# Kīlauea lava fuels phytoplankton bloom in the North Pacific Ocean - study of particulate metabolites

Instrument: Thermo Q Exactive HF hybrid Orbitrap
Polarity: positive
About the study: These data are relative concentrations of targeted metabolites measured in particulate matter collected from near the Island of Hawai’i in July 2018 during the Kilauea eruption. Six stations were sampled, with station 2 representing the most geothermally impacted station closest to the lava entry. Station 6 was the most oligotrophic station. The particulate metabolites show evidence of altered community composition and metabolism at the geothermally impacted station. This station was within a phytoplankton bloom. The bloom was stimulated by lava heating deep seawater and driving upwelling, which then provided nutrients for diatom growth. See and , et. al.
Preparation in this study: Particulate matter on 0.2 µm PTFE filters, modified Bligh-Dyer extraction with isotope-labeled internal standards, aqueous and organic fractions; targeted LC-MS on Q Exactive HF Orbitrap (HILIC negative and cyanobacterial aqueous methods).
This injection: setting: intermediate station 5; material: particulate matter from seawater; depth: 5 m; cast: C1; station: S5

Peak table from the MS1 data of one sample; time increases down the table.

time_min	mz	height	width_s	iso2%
5.52	95.5460	4.1e4	2	-
5.53	149.0234	2.5e5	27	-
5.53	124.0413	2.1e5	26	-
5.53	102.0276	7.9e4	3	-
5.53	222.6237	5.0e4	3	-
5.53	156.9907	2.6e5	5	-
5.53	102.0414	6.0e4	10	-
5.54	188.5635	1.9e5	4	-
5.55	95.0497	5.4e5	5	-
5.56	222.6219	5.3e4	5	-
5.58	193.1275	6.0e4	4	-
5.58	213.1487	3.4e4	6	-
5.58	95.5460	3.2e4	3	-
5.59	148.1059	6.3e4	4	-
5.60	158.0029	5.9e5	7	-
5.60	156.9907	2.6e5	5	-
5.60	172.9961	3.6e4	9	-
5.60	214.9859	3.3e4	2	-
5.60	222.6229	5.0e4	5	-
5.61	348.9326	3.4e4	39	-
5.62	339.1581	8.0e4	3	-
5.62	111.5222	5.9e4	39	-
5.62	327.2006	3.9e4	17	-
5.62	90.5075	3.3e4	51	-
5.63	296.1412	4.3e4	2	-
5.64	188.5635	2.0e5	6	-
5.65	111.0206	6.1e5	5	-
5.66	156.9907	2.5e5	4	-
5.67	249.0953	1.1e5	3	-
5.67	102.0413	5.6e4	5	-
5.67	99.0141	3.8e4	6	-
5.67	188.5634	1.6e5	2	-
5.67	296.9708	7.7e4	164	-
5.67	243.0878	3.7e4	2	-
5.70	102.0274	7.1e4	13	-
5.70	191.0309	4.6e4	3	-
5.70	175.0359	4.4e4	3	-
5.72	156.9907	2.6e5	3	-
5.73	222.6230	5.7e4	7	-
5.74	95.0496	5.4e5	2	-
5.74	286.2014	6.0e4	3	-
5.75	158.0029	5.9e5	13	-
5.75	94.5467	1.6e5	12	-
5.76	111.0206	6.3e5	4	-
5.76	108.0232	4.0e4	22	-
5.76	190.9827	3.4e4	26	-
5.78	229.1436	4.2e4	3	-
5.78	172.0378	3.6e4	44	-
5.79	188.5635	2.5e5	7	-
5.79	173.9597	3.2e4	72	-
5.80	142.9964	3.2e4	47	-
5.80	95.0496	5.7e5	5	-
5.81	222.6241	5.1e4	6	-
5.81	99.0141	3.3e4	4	-
5.82	95.5460	4.5e4	23	-
5.82	274.0897	3.6e4	8	-
5.83	141.9834	5.5e4	3	-
5.83	188.5634	1.9e5	3	-
5.84	156.9907	2.8e5	5	-
5.85	94.5462	1.7e5	6	-
5.85	141.9832	5.3e4	2	-
5.85	103.0344	3.8e4	37	-
5.86	183.9885	6.2e4	9	-
5.87	588.2668	4.9e4	2	-
5.87	188.5634	2.1e5	3	-
5.88	218.2115	8.0e4	63	-
5.88	172.9963	3.4e4	21	-
5.88	111.0206	6.0e5	2	-
5.88	102.0273	6.5e4	3	-
5.88	207.1431	4.7e4	3	-
5.88	99.0141	3.8e4	4	-
5.89	94.5461	2.0e5	16	-
5.89	141.9835	6.4e4	3	-
5.89	214.9859	3.4e4	4	-
5.92	168.0099	7.3e4	413	-
5.92	111.0206	6.0e5	5	-
5.93	141.9833	5.3e4	3	-
5.93	99.0140	3.6e4	2	-
5.93	156.9906	2.9e5	8	-
5.94	197.0201	3.3e4	7	-
5.94	297.1883	1.6e5	4	-
5.94	214.9859	3.4e4	5	-
5.95	533.0690	4.0e4	3	-
5.95	119.0857	3.3e4	11	-
5.95	158.9861	1.2e5	349	-
5.95	362.2537	4.5e4	3	-
5.95	531.0719	3.9e4	3	-
5.96	442.2590	6.1e5	3	4
5.96	222.6226	5.5e4	10	-
5.96	197.0197	3.2e4	3	-
5.97	95.0496	4.9e5	6	-
5.97	158.0029	5.6e5	15	-
5.97	99.0137	3.3e4	2	-
5.98	111.0206	6.3e5	2	-
5.98	475.3257	1.2e5	2	-
5.99	453.3437	3.5e5	2	-
5.99	227.1754	5.2e4	3	-
5.99	141.9835	6.4e4	11	-
5.99	549.2208	3.8e4	2	-
6.00	157.0857	3.4e4	18	-
6.00	111.0205	6.0e5	1	-
6.00	227.1277	3.2e4	3	-
6.01	98.9846	7.6e4	5	-
6.02	111.0920	1.7e5	1	-
6.02	102.0275	7.1e4	13	-
6.02	101.7688	3.3e4	11	-
6.03	111.0206	6.4e5	3	-
6.03	99.0141	3.2e4	2	-
6.05	112.0183	2.7e5	572	-
6.05	156.9907	2.6e5	5	-
6.05	120.0238	1.5e5	5	-
6.05	170.9805	3.2e4	10	-
6.06	207.1241	1.1e5	3	-
6.07	111.0206	5.8e5	2	-
6.08	214.9861	3.6e4	12	-
6.08	192.9763	3.3e4	9	-
6.09	104.0090	4.6e4	337	-
6.10	94.5461	1.8e5	3	-
6.11	215.1278	4.2e4	2	-
6.12	120.0238	1.6e5	53	-
6.12	197.0200	3.7e4	11	-
6.13	188.5635	3.4e5	3	-
6.13	156.9907	2.6e5	5	-
6.14	149.0234	3.0e5	16	-
6.14	101.9847	1.0e5	352	-
6.14	274.0897	9.0e4	6	-
6.14	102.0917	8.4e4	49	-
6.14	317.0911	5.9e4	6	-
6.14	236.0715	5.7e4	10	-
6.14	340.0720	3.9e4	15	-
6.14	112.5198	3.4e4	8	-
6.14	95.0496	8.3e5	4	-
6.14	216.0964	1.2e5	18	-
6.14	189.0597	1.1e5	18	-
6.14	274.9931	7.4e4	193	-
6.14	228.2323	5.1e4	11	-
6.14	186.1853	4.7e4	10	-
6.14	354.0331	3.5e4	13	-
6.14	213.2837	3.4e4	8	-
6.15	111.0206	6.3e5	5	-
6.15	167.5485	1.3e5	19	-
6.15	216.0937	8.4e4	19	-
6.15	293.9994	7.8e4	15	-
6.15	380.0953	7.7e4	14	-
6.15	176.5538	7.4e4	8	-
6.15	104.0710	7.2e4	510	-
6.15	160.0228	6.1e4	10	-
6.15	142.0039	5.4e4	17	-
6.15	199.0536	4.4e4	15	-
6.15	198.1854	4.0e4	13	-
6.15	320.0571	3.7e4	17	-
6.15	209.5730	3.7e4	12	-
6.15	315.1580	3.6e4	2	-
6.15	189.0652	3.6e4	7	-
6.15	135.1017	3.2e4	29	-
6.15	171.0345	4.8e5	328	-
6.15	196.0480	3.7e5	19	-
6.15	172.1526	6.9e4	10	-
6.15	141.9834	6.2e4	3	-
6.15	187.1264	4.5e4	6	-
6.15	372.0635	4.5e4	17	-
6.15	180.5744	3.3e4	9	-
6.16	188.5635	3.8e5	9	-
6.16	222.6226	6.4e4	10	-
6.16	190.0582	6.0e4	18	-
6.16	240.1390	5.9e4	58	-
6.16	228.1052	5.6e4	16	-
6.16	279.0304	5.1e4	4	-
6.16	99.0141	4.3e4	7	-
6.16	190.5406	3.5e4	9	-
6.16	197.0200	3.2e4	2	-
6.16	180.5745	3.4e4	5	-
6.17	95.0496	6.7e5	10	-
6.17	158.0029	5.6e5	16	-
6.17	342.8124	3.3e4	34	-
6.17	112.0375	3.2e4	76	-
6.18	209.0768	8.8e4	7	-
6.18	107.0495	3.4e4	216	-
6.18	111.0206	6.4e5	7	-
6.19	141.9834	5.1e4	2	-
6.19	198.0173	3.8e4	58	-
6.20	214.1153	3.5e4	14	-
6.20	173.9598	4.2e4	7	-
6.21	181.0478	7.9e4	38	-
6.21	111.5221	6.5e4	3	-
6.21	222.6241	5.7e4	4	-
6.21	329.0398	3.4e4	30	-
6.21	181.1020	4.1e4	10	-
6.21	172.9962	3.2e4	3	-
6.22	144.0430	1.0e5	246	-
6.22	141.9835	5.5e4	2	-
6.22	236.1646	2.0e5	3	-
6.23	108.0232	3.7e4	30	-
6.23	276.9334	3.5e4	37	-
6.23	211.1329	3.3e4	2	-
6.23	197.0196	3.2e4	6	-
6.23	168.0162	4.8e5	526	-
6.23	156.9907	2.7e5	3	-
6.23	132.0353	3.2e4	12	-
6.24	449.1268	1.1e5	4	-
6.24	102.0410	6.8e4	35	-
6.25	109.0227	4.3e5	113	-
6.25	209.0768	7.5e4	3	-
6.26	141.9835	5.6e4	4	-
6.27	444.1715	1.4e5	4	-
6.27	102.0917	8.4e4	36	-
6.27	113.0171	5.0e4	18	-
6.28	209.0768	8.9e4	20	-
6.28	180.5746	3.9e4	5	-
6.29	156.9907	2.6e5	3	-
6.29	111.5221	5.7e4	7	-
6.29	214.9861	4.2e4	6	-
6.29	183.9886	7.6e4	39	-
6.29	190.9794	4.1e4	204	-
6.29	107.0859	3.4e4	97	-
6.30	270.9644	3.6e4	4	-
6.31	141.9835	7.0e4	5	-
6.32	323.1280	7.4e4	3	-
6.32	182.5810	4.7e4	2	-
6.32	282.1013	4.3e4	2	-
6.32	185.1173	4.3e4	3	-
6.32	180.5742	3.6e4	6	-
6.32	361.1970	7.8e4	2	-
6.32	203.1278	7.7e4	3	-
6.33	162.0676	5.4e4	2	-
6.33	359.1843	4.1e4	2	-
6.33	156.9907	2.5e5	3	-
6.33	360.1906	5.5e4	2	-
6.34	95.0496	5.5e5	2	-
6.34	111.0206	6.1e5	7	-
6.34	197.0201	3.7e4	6	-
6.36	99.0140	3.9e4	2	-
6.36	156.9907	2.4e5	2	-
6.37	216.1595	1.0e5	3	-
6.37	180.5746	3.4e4	7	-
6.38	218.1571	2.6e5	61	-
6.38	198.1490	2.1e5	2	-
6.38	111.5221	6.0e4	8	-
6.38	189.0652	3.3e4	11	-
6.38	296.1413	7.8e4	2	-
6.38	170.1540	3.5e4	2	-
6.39	141.9836	7.0e4	4	-
6.40	95.0496	4.9e5	8	-
6.40	197.0201	4.1e4	8	-
6.40	102.0275	7.6e4	7	-
6.40	144.9703	3.3e4	4	-
6.41	111.0206	5.8e5	2	-
6.41	470.9430	6.6e4	3	-
6.42	222.6227	6.0e4	10	-
6.43	156.9906	2.7e5	5	-
6.44	99.0142	5.2e4	3	-
6.44	111.0206	6.0e5	3	-
6.45	141.9834	6.8e4	4	-
6.45	169.0088	6.8e4	75	-
6.46	102.0426	4.5e4	22	-
6.46	151.0053	3.4e4	8	-
6.47	222.1125	1.4e5	766	-
6.47	201.1306	1.1e5	59	-
6.47	111.0205	5.9e5	2	-
6.47	99.0138	3.5e4	7	-
6.48	219.1605	3.7e4	38	-
6.48	224.9714	3.5e4	20	-
6.49	202.1434	5.4e4	58	-
6.49	112.0375	3.5e4	18	-
6.49	405.8069	3.2e4	2	-
6.50	111.5221	5.7e4	2	-
6.50	304.2482	4.2e4	7	-
6.50	141.9833	5.4e4	2	-
6.50	103.0344	3.8e4	49	-
6.51	156.9906	2.6e5	2	-
6.51	102.0410	7.5e4	26	-
6.51	440.3121	8.5e4	2	-
6.51	153.1274	5.3e4	4	-
6.51	171.1379	4.4e4	3	-
6.52	111.0206	6.1e5	5	-
6.52	95.0496	3.9e5	11	-
6.53	102.0271	6.4e4	9	-
6.53	111.5222	5.9e4	7	-
6.53	124.0428	2.1e5	2	-
6.55	124.0413	2.3e5	8	-
6.55	156.9906	2.7e5	5	-
6.55	188.5634	2.2e5	7	-
6.56	181.0478	9.2e4	15	-
6.57	215.9800	2.1e5	101	-
6.57	184.0030	1.2e5	447	-
6.57	179.1260	3.3e4	33	-
6.57	126.5423	3.2e4	45	-
6.57	141.9835	5.8e4	5	-
6.57	387.1991	5.7e4	2	-
6.57	99.9878	3.5e4	138	-
6.58	382.2437	4.5e4	2	-
6.58	201.1462	7.5e4	56	-
6.59	99.0141	4.2e4	6	-
6.59	304.6903	3.5e4	15	-
6.62	141.9835	5.5e4	4	-
6.62	208.1332	5.1e4	62	-
6.62	197.0201	4.7e4	3	-
6.63	90.5074	3.7e4	54	-
6.64	197.0198	4.3e4	2	-
6.65	156.9907	2.6e5	4	-
6.65	111.5220	5.3e4	4	-
6.66	111.0206	6.0e5	6	-
6.66	99.0141	4.0e4	4	-
6.67	124.0414	2.7e5	7	-
6.67	214.9862	4.2e4	27	-
6.67	141.9835	5.4e4	3	-
6.67	197.0198	4.2e4	3	-
6.68	166.0645	2.3e5	45	-
6.68	102.0275	7.7e4	8	-
6.68	123.5475	3.5e4	10	-
6.68	101.7689	3.6e4	15	-
6.68	280.1578	3.5e4	2	-
6.69	131.5336	2.4e5	104	-
6.69	343.2117	8.9e4	3	-
6.69	180.5744	3.3e4	15	-
6.69	102.1282	1.1e5	2	-
6.70	222.6236	6.1e4	11	-
6.71	124.0414	2.8e5	3	-
6.71	156.9907	2.4e5	2	-
6.71	188.5634	2.3e5	6	-
6.71	205.0860	9.8e4	3	-
6.71	180.5745	3.9e4	5	-
6.72	95.0496	3.7e5	12	-
6.73	146.0386	1.2e5	436	-
6.73	90.0089	3.3e4	3	-
6.73	183.0099	3.3e4	45	-
6.74	156.9907	2.5e5	2	-
6.74	141.9835	6.1e4	4	-
6.74	111.5221	5.2e4	6	-
6.75	183.9885	6.3e4	17	-
6.75	111.0206	6.2e5	5	-
6.75	288.2170	8.6e4	3	-
6.76	426.2699	9.0e4	3	-
6.76	135.0805	3.5e4	85	-
6.76	431.2255	5.6e4	2	-
6.76	257.1383	3.2e4	2	-
6.78	173.9594	3.2e4	32	-
6.78	156.9906	2.7e5	4	-
6.78	209.2013	4.6e4	19	-
6.78	604.3709	3.5e4	1	-
6.79	111.5219	5.7e4	4	-
6.79	141.9833	5.0e4	2	-
6.80	166.0645	2.6e5	13	-
6.81	188.5635	2.2e5	11	-
6.81	153.9934	1.2e5	357	-
6.82	124.0444	9.9e4	2	-
6.82	102.0917	7.0e4	8	-
6.82	99.0141	3.8e4	6	-
6.83	124.0413	3.0e5	3	-
6.83	127.0755	8.1e4	4	-
6.83	243.1592	5.3e4	3	-
6.83	260.1857	3.5e4	2	-
6.83	198.0173	3.2e4	8	-
6.84	169.0859	1.0e5	3	-
6.84	187.0965	5.2e4	3	-
6.84	265.1410	4.8e4	3	-
6.84	111.0206	5.9e5	2	-
6.84	307.1177	1.1e5	3	-
6.85	102.3007	3.4e4	19	-
6.85	197.0197	3.9e4	2	-
6.86	111.0206	5.8e5	2	-
6.86	141.9835	5.6e4	6	-
6.87	156.9907	2.5e5	3	-
6.88	197.0201	4.5e4	3	-
6.88	180.5747	3.3e4	4	-
6.89	171.0057	2.0e5	488	-
6.90	111.5222	5.8e4	8	-
6.91	470.2963	1.3e5	2	-
6.91	135.0966	3.6e4	4	-
6.91	111.0206	6.1e5	2	-
6.91	134.0902	8.1e4	2	-
6.91	180.5744	3.5e4	1	-
6.92	133.0841	8.4e4	3	-
6.93	99.0141	3.8e4	5	-
6.93	111.0206	5.7e5	3	-
6.93	180.5745	4.7e4	3	-
6.94	188.5634	1.7e5	2	-
6.94	102.0275	8.4e4	9	-
6.94	139.0066	3.4e4	8	-
6.94	90.0089	3.3e4	7	-
6.96	102.0917	6.2e4	3	-
6.96	261.1097	4.9e4	4	-
6.96	612.3077	4.5e4	2	-
6.96	163.0754	8.2e4	5	-
6.96	183.9884	5.6e4	7	-
6.96	169.1223	3.4e4	40	-
6.97	111.0205	5.7e5	2	-
6.98	166.0645	2.7e5	5	-
6.98	156.9907	2.5e5	5	-
6.98	227.1278	5.7e4	3	-
6.98	197.0201	4.6e4	4	-
6.98	181.1223	3.5e4	6	-
6.98	147.0078	3.2e4	114	-
6.98	222.6244	3.9e4	2	-
6.99	124.0413	2.9e5	6	-
6.99	135.0441	3.5e4	56	-
7.00	156.9906	2.6e5	2	-
7.00	188.5634	2.1e5	2	-
7.00	111.5218	5.6e4	3	-
7.00	197.0199	4.2e4	5	-
